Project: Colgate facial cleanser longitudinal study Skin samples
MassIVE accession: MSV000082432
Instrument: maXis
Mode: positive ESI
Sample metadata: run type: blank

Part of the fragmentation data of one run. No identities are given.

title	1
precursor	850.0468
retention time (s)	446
MZ,Relative
808.0004,1.00
850.0514,0.61
109.0664,0.15
675.9803,0.15
177.1259,0.15
248.9178,0.14
846.5682,0.14
227.1301,0.14
159.1395,0.12
385.1440,0.11
563.9617,0.11
289.0927,0.11
207.0056,0.10
385.1985,0.10
809.0107,0.10
847.5355,0.10
259.1247,0.09
454.9381,0.09
676.0169,0.09
319.9362,0.09
494.2804,0.09
666.4662,0.09
759.5590,0.09
251.2406,0.08
421.2390,0.08
477.2545,0.08
229.1156,0.08
281.1895,0.08
848.5164,0.08
460.9788,0.08
215.9733,0.08
472.9554,0.08
635.9568,0.08
821.4460,0.08
291.1390,0.08
417.1943,0.08
END

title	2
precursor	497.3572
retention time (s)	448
MZ,Relative
497.3593,1.00
495.3429,0.56
84.0434,0.26
198.1171,0.24
481.3705,0.22
97.0663,0.21
173.1304,0.21
222.1263,0.19
135.1134,0.19
323.1878,0.19
197.0792,0.18
175.1460,0.18
248.1740,0.18
195.1011,0.18
313.2685,0.16
324.2204,0.16
134.1030,0.16
279.2141,0.16
210.1562,0.15
482.3843,0.15
295.2309,0.15
327.2724,0.15
225.1053,0.15
479.3331,0.14
156.0324,0.14
481.3351,0.14
185.0951,0.14
185.1261,0.14
245.1389,0.13
479.3715,0.13
183.1736,0.13
363.2657,0.13
192.1804,0.13
295.7697,0.12
177.1602,0.11
278.2112,0.11
END

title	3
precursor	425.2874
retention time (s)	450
MZ,Relative
425.2853,1.00
423.3140,0.29
423.3589,0.23
111.0415,0.22
265.2486,0.16
199.1056,0.14
109.1016,0.13
191.0642,0.13
317.2137,0.12
243.1201,0.12
85.0662,0.12
209.0768,0.11
273.2637,0.11
100.0477,0.10
165.1586,0.10
177.1541,0.10
387.2229,0.10
229.1116,0.10
173.1355,0.09
175.1333,0.09
321.1968,0.09
327.2247,0.09
181.0811,0.09
423.2023,0.09
121.0972,0.09
313.2698,0.09
409.3406,0.09
237.1809,0.09
109.0635,0.09
146.1024,0.09
153.0817,0.09
197.0756,0.08
203.1778,0.08
299.2481,0.08
313.2156,0.08
279.2256,0.08
END

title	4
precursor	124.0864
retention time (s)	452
MZ,Relative
124.0862,1.00
108.0825,0.06
END

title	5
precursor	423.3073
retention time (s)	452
MZ,Relative
423.3064,1.00
167.0627,0.13
421.3093,0.11
225.1304,0.11
203.1006,0.09
385.2367,0.09
180.9955,0.08
167.1081,0.08
140.1033,0.08
123.1137,0.08
169.1010,0.08
201.1591,0.07
237.1166,0.07
166.1685,0.07
281.1157,0.06
366.1389,0.06
89.0201,0.06
405.3615,0.06
281.1720,0.05
362.2078,0.05
421.2228,0.05
365.2828,0.05
285.9041,0.05
387.1901,0.04
375.3232,0.04
403.3524,0.04
291.9492,0.04
291.7365,0.03
293.1675,0.03
394.1630,0.02
398.1459,0.02
END

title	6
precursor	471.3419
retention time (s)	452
MZ,Relative
469.4426,1.00
469.2605,0.90
469.3466,0.82
114.0541,0.69
313.2718,0.64
261.0776,0.62
177.1657,0.58
217.1485,0.58
331.2290,0.57
217.1223,0.52
436.3624,0.52
143.0719,0.50
137.1356,0.48
164.0736,0.44
312.1989,0.44
312.2606,0.44
319.1350,0.43
329.2729,0.43
119.0826,0.42
312.3043,0.42
328.3139,0.41
175.1458,0.40
210.1230,0.40
306.2982,0.40
337.2124,0.40
229.1599,0.37
290.1873,0.35
432.4074,0.35
456.3332,0.34
255.2052,0.33
281.2527,0.33
469.4017,0.33
213.1176,0.33
413.2564,0.31
247.1757,0.29
390.3071,0.29
END

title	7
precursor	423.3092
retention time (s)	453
MZ,Relative
423.3059,1.00
149.1248,0.15
223.1526,0.14
87.0443,0.13
421.3489,0.12
293.2219,0.10
421.2325,0.10
111.0823,0.09
156.0691,0.09
329.0709,0.08
369.3288,0.08
351.2651,0.08
159.1135,0.08
163.0746,0.08
333.0784,0.08
195.0666,0.08
271.2094,0.08
239.2373,0.08
220.2273,0.07
140.0829,0.07
195.1260,0.06
375.3356,0.06
405.2853,0.06
251.1189,0.05
405.3186,0.05
348.2279,0.04
349.3023,0.04
135.9080,0.04
363.2982,0.02
END

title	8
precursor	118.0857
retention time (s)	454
MZ,Relative
118.0870,1.00
118.1202,0.26
END

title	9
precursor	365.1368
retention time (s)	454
MZ,Relative
365.1349,1.00
363.2868,0.16
105.0729,0.12
277.1383,0.11
293.1408,0.11
329.1842,0.11
201.1708,0.10
363.1855,0.10
109.0645,0.10
291.1613,0.10
363.2140,0.10
209.0916,0.09
247.2493,0.09
323.2558,0.08
281.2264,0.07
123.0377,0.07
325.2155,0.07
135.1130,0.06
349.1929,0.06
331.0164,0.02
END

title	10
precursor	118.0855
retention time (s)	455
MZ,Relative
118.0849,1.00
85.9235,0.03
END

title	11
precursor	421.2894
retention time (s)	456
MZ,Relative
421.2921,1.00
184.1423,0.13
119.0845,0.13
97.0711,0.12
259.1091,0.12
293.1922,0.12
279.2049,0.11
275.2032,0.11
203.1354,0.11
253.1987,0.10
284.0824,0.10
363.2157,0.10
175.1060,0.09
199.1501,0.09
393.3151,0.09
363.3065,0.09
127.1195,0.08
255.1131,0.08
333.2584,0.08
173.1327,0.07
401.3659,0.07
155.0791,0.07
181.0934,0.07
334.2061,0.07
185.1277,0.06
379.3232,0.06
405.2930,0.06
321.1429,0.05
419.3656,0.05
146.1029,0.04
246.2252,0.03
202.9748,0.03
END

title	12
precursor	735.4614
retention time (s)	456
MZ,Relative
735.4722,1.00
733.4592,0.31
227.1362,0.13
337.1094,0.13
245.1497,0.11
732.4814,0.10
539.3682,0.09
547.3482,0.09
163.1115,0.09
199.0972,0.09
221.1465,0.08
397.2176,0.08
233.1496,0.08
135.1160,0.08
533.3674,0.08
365.1623,0.08
547.3716,0.08
367.2118,0.07
107.0841,0.07
545.3662,0.07
217.1937,0.07
293.2055,0.07
439.3419,0.07
227.0703,0.07
407.2447,0.07
415.3112,0.07
589.4440,0.07
353.2907,0.06
622.4937,0.06
317.2104,0.06
265.1509,0.06
295.2260,0.06
297.1744,0.06
135.0803,0.06
544.2905,0.06
193.0783,0.06
END

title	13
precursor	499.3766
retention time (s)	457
MZ,Relative
499.3703,1.00
191.1791,0.39
497.3560,0.38
175.1472,0.25
189.1609,0.21
176.1477,0.13
439.3625,0.13
173.1298,0.11
249.1812,0.11
205.1956,0.11
239.2365,0.11
192.1819,0.10
379.3394,0.10
169.1005,0.10
95.0899,0.09
298.1751,0.09
173.0998,0.09
137.1281,0.08
177.1617,0.08
163.1463,0.07
190.1627,0.07
319.2942,0.07
449.3040,0.07
325.1564,0.07
419.1810,0.07
123.1179,0.07
242.1966,0.07
217.1890,0.06
207.0993,0.06
171.1159,0.06
355.3366,0.06
425.3275,0.06
362.1239,0.06
187.1420,0.06
188.1482,0.06
484.3623,0.06
END

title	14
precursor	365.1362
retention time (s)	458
MZ,Relative
365.1374,1.00
150.1355,0.13
93.0692,0.13
346.2550,0.12
125.0175,0.11
131.0842,0.11
111.0825,0.11
347.3028,0.11
143.1038,0.10
345.3012,0.08
347.2249,0.08
363.2431,0.08
187.1543,0.08
363.2145,0.08
217.1996,0.08
317.0973,0.07
363.1333,0.07
346.2122,0.06
227.0865,0.06
347.2691,0.05
363.1747,0.05
87.0351,0.03
END

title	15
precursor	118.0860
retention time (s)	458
MZ,Relative
118.0853,1.00
117.9359,0.20
117.9815,0.15
118.1647,0.05
END

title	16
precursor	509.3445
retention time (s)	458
MZ,Relative
509.3381,1.00
507.3668,0.25
211.1287,0.16
283.2657,0.14
193.1200,0.14
289.2258,0.14
507.3227,0.13
299.2557,0.12
99.0473,0.11
465.3748,0.09
470.3763,0.09
295.2473,0.08
205.1602,0.08
335.1559,0.08
226.1348,0.08
279.1507,0.08
353.3064,0.08
453.2525,0.08
139.0720,0.07
157.0976,0.07
209.1193,0.07
331.2221,0.07
212.1098,0.07
507.2110,0.07
189.1675,0.07
191.1766,0.07
197.0713,0.07
385.2363,0.07
411.3314,0.07
417.2128,0.07
124.0437,0.07
396.2101,0.07
507.2849,0.07
444.3544,0.07
321.2313,0.06
227.0905,0.06
END

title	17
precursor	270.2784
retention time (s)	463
MZ,Relative
270.2773,1.00
159.9822,0.09
END

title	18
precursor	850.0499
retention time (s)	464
MZ,Relative
808.0085,1.00
850.0549,0.58
847.5356,0.30
847.5810,0.21
809.0221,0.20
451.3444,0.14
265.1672,0.14
307.1559,0.14
544.9597,0.13
543.9580,0.11
580.3643,0.11
247.9312,0.11
663.4778,0.11
522.3291,0.11
417.2621,0.11
253.1489,0.11
675.9810,0.10
159.1115,0.10
343.2045,0.10
227.9350,0.10
339.9482,0.10
829.5477,0.10
229.1443,0.10
261.1837,0.10
228.9092,0.09
248.1373,0.09
263.1733,0.09
817.5187,0.09
187.1094,0.09
579.3875,0.09
426.2036,0.09
661.4188,0.08
175.1105,0.08
498.3446,0.08
153.0937,0.08
391.2137,0.08
END

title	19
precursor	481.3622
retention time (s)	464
MZ,Relative
481.3632,1.00
464.3739,0.27
447.3478,0.27
479.3512,0.22
449.3369,0.22
97.0667,0.21
197.1584,0.20
473.2762,0.20
137.0907,0.20
466.3584,0.20
325.2673,0.19
352.2799,0.18
391.2750,0.17
227.1264,0.17
231.1000,0.17
127.0389,0.17
312.2685,0.17
381.1660,0.16
466.3899,0.16
125.0931,0.15
139.1474,0.15
165.0877,0.15
183.0638,0.15
293.1265,0.15
465.3302,0.15
221.1915,0.14
463.3669,0.14
191.1016,0.14
259.1603,0.14
145.0514,0.14
301.2029,0.14
355.3200,0.14
208.1305,0.13
252.1759,0.12
279.1723,0.12
331.2256,0.12
END

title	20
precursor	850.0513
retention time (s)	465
MZ,Relative
808.0023,1.00
809.0005,0.24
847.5167,0.24
850.0493,0.22
847.5565,0.14
339.9362,0.13
693.9951,0.11
477.3628,0.10
848.5163,0.09
233.1725,0.08
255.1210,0.07
363.2556,0.07
675.9841,0.07
236.9676,0.07
695.4722,0.07
422.2937,0.07
381.1490,0.07
429.9442,0.07
264.9352,0.06
319.9368,0.06
199.1148,0.06
263.1391,0.06
329.1945,0.06
542.0457,0.06
431.9551,0.06
427.2397,0.05
809.1260,0.05
444.9936,0.05
481.3603,0.05
419.3357,0.05
449.3268,0.05
451.2990,0.05
517.3020,0.05
533.3734,0.05
478.2875,0.05
543.9672,0.05
END

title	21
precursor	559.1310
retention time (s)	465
MZ,Relative
559.1308,1.00
313.2701,0.68
243.1791,0.37
557.4362,0.34
99.0768,0.32
261.1017,0.30
557.3944,0.30
539.3915,0.28
301.1636,0.26
522.3489,0.26
556.3229,0.26
556.3696,0.26
256.2577,0.26
111.0758,0.25
234.1135,0.25
285.1712,0.25
383.3026,0.24
141.0551,0.23
283.1543,0.23
200.1296,0.22
349.1972,0.22
258.2471,0.22
540.4163,0.22
468.3780,0.21
184.1059,0.21
351.3456,0.21
423.3475,0.21
226.0651,0.20
353.1949,0.20
411.3781,0.20
557.3606,0.20
305.2212,0.19
321.2393,0.19
404.7392,0.19
421.2981,0.19
277.1530,0.19
END

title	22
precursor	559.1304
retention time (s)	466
MZ,Relative
557.3803,1.00
559.1307,0.86
539.3991,0.49
347.2594,0.45
411.3701,0.44
313.2679,0.42
421.2932,0.27
160.1200,0.24
97.0662,0.22
299.0853,0.21
302.1740,0.21
227.1699,0.20
251.1252,0.19
233.1145,0.19
129.0912,0.19
261.1034,0.19
314.2700,0.19
117.9936,0.18
217.1222,0.18
94.0322,0.17
102.0628,0.17
461.3607,0.17
345.1693,0.17
228.1228,0.16
410.1824,0.16
209.0850,0.15
282.2227,0.15
300.1293,0.15
163.1067,0.15
189.1135,0.15
349.2631,0.15
373.1263,0.15
539.3639,0.15
265.1761,0.14
261.1418,0.14
286.2442,0.14
END

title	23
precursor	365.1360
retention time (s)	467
MZ,Relative
365.1393,1.00
363.2898,0.18
239.2362,0.13
349.2756,0.12
249.1501,0.10
326.0194,0.10
329.1696,0.09
221.1096,0.09
305.1757,0.08
325.1879,0.06
181.7956,0.04
END

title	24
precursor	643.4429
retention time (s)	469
MZ,Relative
227.1268,1.00
415.2273,0.83
397.2191,0.83
643.4493,0.71
455.3262,0.59
416.2352,0.42
398.2226,0.37
626.4292,0.32
435.3141,0.31
641.4595,0.25
641.4162,0.25
456.3406,0.24
625.4231,0.22
453.3360,0.21
171.0979,0.20
228.1326,0.19
627.4335,0.19
242.2915,0.18
423.3457,0.17
255.0434,0.17
501.2897,0.16
640.4408,0.16
107.0877,0.15
345.2060,0.15
372.1772,0.15
173.1332,0.14
303.1119,0.14
487.3295,0.14
261.1692,0.13
308.2432,0.13
368.1804,0.13
299.1982,0.13
454.3448,0.13
229.1215,0.13
151.1140,0.13
471.3748,0.12
END

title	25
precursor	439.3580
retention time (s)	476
MZ,Relative
123.1125,1.00
109.1000,0.89
437.3350,0.88
287.2029,0.83
173.1357,0.79
309.2134,0.74
234.1628,0.66
261.1920,0.65
183.1231,0.64
205.1557,0.64
99.0460,0.63
143.1090,0.62
245.1896,0.62
397.3027,0.62
137.1287,0.61
239.2415,0.59
420.2554,0.59
407.3080,0.58
135.0746,0.56
309.1580,0.56
219.1456,0.54
177.1605,0.53
366.3256,0.53
229.1920,0.52
217.2015,0.50
237.1108,0.50
351.3214,0.50
106.0216,0.49
139.0738,0.49
141.0534,0.49
355.2982,0.49
179.1770,0.48
152.0689,0.47
393.3538,0.47
209.1556,0.45
159.1200,0.44
END

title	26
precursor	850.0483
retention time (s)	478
MZ,Relative
807.9996,1.00
675.9803,0.36
850.0527,0.26
809.0111,0.15
847.5326,0.15
119.0873,0.15
847.5782,0.13
563.9697,0.13
847.4950,0.13
563.3353,0.12
833.5579,0.12
543.9674,0.11
250.9129,0.11
535.3399,0.10
323.0565,0.10
521.3475,0.10
233.0742,0.09
299.9253,0.09
846.5478,0.09
269.0826,0.09
439.3555,0.09
480.3684,0.09
810.0276,0.09
248.2478,0.08
267.1184,0.08
392.2124,0.08
95.0471,0.08
149.0919,0.08
451.9713,0.08
223.0926,0.08
254.0946,0.07
175.9940,0.07
267.1636,0.07
422.2869,0.07
467.3665,0.07
663.4512,0.07
END

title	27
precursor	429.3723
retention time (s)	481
MZ,Relative
275.2735,1.00
412.3591,0.68
427.3250,0.60
127.0605,0.52
342.2815,0.47
393.3579,0.46
123.1133,0.43
207.1768,0.42
384.3795,0.40
241.2351,0.39
386.2265,0.39
414.3492,0.39
375.2150,0.37
163.1089,0.35
179.1745,0.34
287.2709,0.34
389.2538,0.34
411.3591,0.34
427.1911,0.32
427.2887,0.31
99.0402,0.30
286.1808,0.28
427.2205,0.28
303.2355,0.26
373.2086,0.23
151.0762,0.20
373.3051,0.20
285.2198,0.18
411.3167,0.17
END

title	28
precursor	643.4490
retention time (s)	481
MZ,Relative
387.1953,1.00
227.1262,0.91
643.4490,0.76
455.3367,0.64
641.4424,0.52
483.3661,0.45
625.4291,0.40
189.1097,0.40
345.2030,0.37
484.3685,0.35
313.2673,0.34
369.1866,0.33
125.0527,0.31
187.0975,0.29
199.1006,0.28
171.0993,0.26
317.1720,0.26
361.2422,0.25
469.3696,0.25
409.3482,0.24
453.3387,0.24
347.2179,0.22
372.2262,0.21
388.2074,0.20
640.4686,0.20
213.1098,0.19
145.0917,0.19
173.0157,0.19
177.1346,0.18
378.0612,0.18
369.2232,0.18
607.3379,0.18
626.4829,0.18
139.1507,0.17
368.2158,0.17
461.3183,0.17
END

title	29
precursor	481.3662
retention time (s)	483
MZ,Relative
481.3675,1.00
479.3610,0.20
344.2434,0.08
273.1977,0.07
137.0520,0.07
209.1126,0.06
479.2708,0.06
129.0568,0.06
447.3355,0.06
304.3115,0.06
439.3765,0.06
325.2721,0.05
159.0645,0.05
479.2275,0.05
172.0983,0.05
193.1168,0.05
121.1022,0.04
327.2961,0.04
253.1691,0.04
239.2321,0.04
191.1751,0.04
123.1195,0.03
461.3552,0.03
273.2515,0.03
119.0843,0.03
478.2933,0.03
470.8896,0.02
225.9217,0.02
295.2265,0.02
465.3492,0.02
474.7884,0.02
142.1626,0.01
223.1188,0.01
END

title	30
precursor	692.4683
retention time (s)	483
MZ,Relative
692.4608,1.00
689.4987,0.65
690.4659,0.58
689.4496,0.45
197.0985,0.40
227.1268,0.36
517.3488,0.32
211.1313,0.31
365.1255,0.31
673.4852,0.30
355.2417,0.30
690.5577,0.29
177.1347,0.28
179.1455,0.26
189.1269,0.26
546.2599,0.26
281.1645,0.25
117.0883,0.24
435.2796,0.24
226.9825,0.24
125.0987,0.23
299.1778,0.23
315.1615,0.23
641.5208,0.23
235.1297,0.22
361.2298,0.22
549.3730,0.22
204.0903,0.21
533.3939,0.21
191.1581,0.21
197.1215,0.21
407.3085,0.21
437.2325,0.21
159.0842,0.21
245.1474,0.20
275.1283,0.20
END
